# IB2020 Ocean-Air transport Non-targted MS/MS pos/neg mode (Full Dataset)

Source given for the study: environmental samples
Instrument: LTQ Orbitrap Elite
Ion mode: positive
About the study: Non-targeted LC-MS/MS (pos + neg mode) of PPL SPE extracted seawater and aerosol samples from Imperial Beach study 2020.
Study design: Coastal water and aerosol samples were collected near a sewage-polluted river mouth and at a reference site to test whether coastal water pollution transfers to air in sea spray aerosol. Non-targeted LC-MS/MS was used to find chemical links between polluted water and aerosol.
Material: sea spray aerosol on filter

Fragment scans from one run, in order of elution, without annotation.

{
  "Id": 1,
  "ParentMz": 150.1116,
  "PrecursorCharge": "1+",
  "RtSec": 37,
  "ms2": [[119.0852,1000]]
}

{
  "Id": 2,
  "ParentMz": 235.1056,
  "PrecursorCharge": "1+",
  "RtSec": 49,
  "ms2": [[235.1063,1000],[151.0386,440],[111.0532,154],[131.9735,55],[217.1206,27],[217.1590,25],[113.9634,19],[175.1110,19],[217.0853,18],[189.1286,18],[207.0528,15],[175.0746,15],[193.1219,14],[175.1481,14],[229.9287,13],[179.1066,12],[193.0862,12],[189.0910,11]]
}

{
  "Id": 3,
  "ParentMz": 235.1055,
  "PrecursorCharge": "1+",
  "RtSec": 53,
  "ms2": [[235.1061,1000],[151.0385,448],[111.0531,156],[207.0530,36],[131.9745,29],[217.1208,24],[217.1586,20],[189.0905,18],[113.9630,16],[175.1472,15],[217.0493,14],[175.1118,14],[175.0754,13],[154.9897,12],[193.0850,12],[193.1219,11],[165.0896,10],[217.1011,10]]
}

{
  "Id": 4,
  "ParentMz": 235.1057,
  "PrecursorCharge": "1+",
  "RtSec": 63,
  "ms2": [[235.1060,1000],[151.0385,457],[111.0531,151],[217.1574,27],[217.1226,19],[131.9743,18],[207.0548,16],[193.1225,14],[157.1009,12],[217.0855,12],[175.1118,12],[175.0747,11],[229.9296,11],[119.0856,10],[113.9634,10],[189.1630,10]]
}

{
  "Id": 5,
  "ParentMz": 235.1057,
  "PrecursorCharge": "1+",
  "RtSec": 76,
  "ms2": [[235.1062,1000],[151.0385,506],[111.0531,156],[153.1017,91],[179.1067,18],[131.9742,17],[161.0958,16],[175.1116,16],[217.0985,14],[217.1218,13],[175.0868,11],[189.1288,10],[189.1642,10]]
}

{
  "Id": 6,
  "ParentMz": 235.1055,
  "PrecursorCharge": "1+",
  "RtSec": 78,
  "ms2": [[235.1062,1000],[151.0386,454],[111.0532,162],[153.1021,42],[217.1206,21],[217.1570,15],[131.9737,13],[189.0893,11],[119.0849,11],[147.1155,11],[193.1209,9]]
}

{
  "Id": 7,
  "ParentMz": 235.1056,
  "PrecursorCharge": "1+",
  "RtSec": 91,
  "ms2": [[235.1060,1000],[151.0385,443],[111.0531,177],[189.1269,16],[217.1224,16],[217.1584,16],[131.9736,15],[175.1112,13],[217.0844,12],[207.1014,12],[217.0112,11],[147.1158,10],[207.0297,10]]
}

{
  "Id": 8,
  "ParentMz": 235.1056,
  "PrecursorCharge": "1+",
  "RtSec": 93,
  "ms2": [[235.1060,1000],[151.0385,465],[111.0531,178],[217.1207,18],[217.1565,17],[193.1210,13],[217.0126,12],[189.1631,11],[189.0893,11],[175.0741,10]]
}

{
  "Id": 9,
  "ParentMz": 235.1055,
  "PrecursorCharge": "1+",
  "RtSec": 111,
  "ms2": [[235.1060,1000],[151.0384,480],[111.0531,175],[207.0307,33],[217.0125,24],[88.0752,23],[148.9889,23],[102.0909,20],[217.1587,17],[191.1142,16],[147.0433,16],[217.0853,16],[193.0840,16],[217.1214,15],[131.9736,15],[161.0588,14],[175.0748,13],[189.0906,12]]
}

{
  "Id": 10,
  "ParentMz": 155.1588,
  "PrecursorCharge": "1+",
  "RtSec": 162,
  "ms2": [[155.1588,1000],[121.0978,771],[92.0601,288],[91.0539,162]]
}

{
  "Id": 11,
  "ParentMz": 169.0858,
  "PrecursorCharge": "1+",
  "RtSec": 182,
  "ms2": [[169.0871,1000],[141.0542,306],[151.0750,277],[123.0800,256],[141.0906,226],[109.0643,188],[111.0436,96],[127.0750,93],[109.0279,82],[95.0851,79],[81.0695,69],[105.0695,29],[133.0640,22],[99.0441,22],[154.0253,21],[127.0386,19],[107.0850,19],[126.0303,18]]
}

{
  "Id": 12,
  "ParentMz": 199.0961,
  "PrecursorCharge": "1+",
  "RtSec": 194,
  "ms2": [[199.0983,1000],[181.0848,831],[153.0904,616],[135.0799,368],[181.1046,134],[163.0749,129],[125.0956,95],[139.0749,92],[99.0436,57],[193.0634,51],[111.0795,39],[111.0435,38],[107.0847,37],[171.1133,35],[139.0383,35],[171.0791,32],[121.0640,32],[154.1211,31]]
}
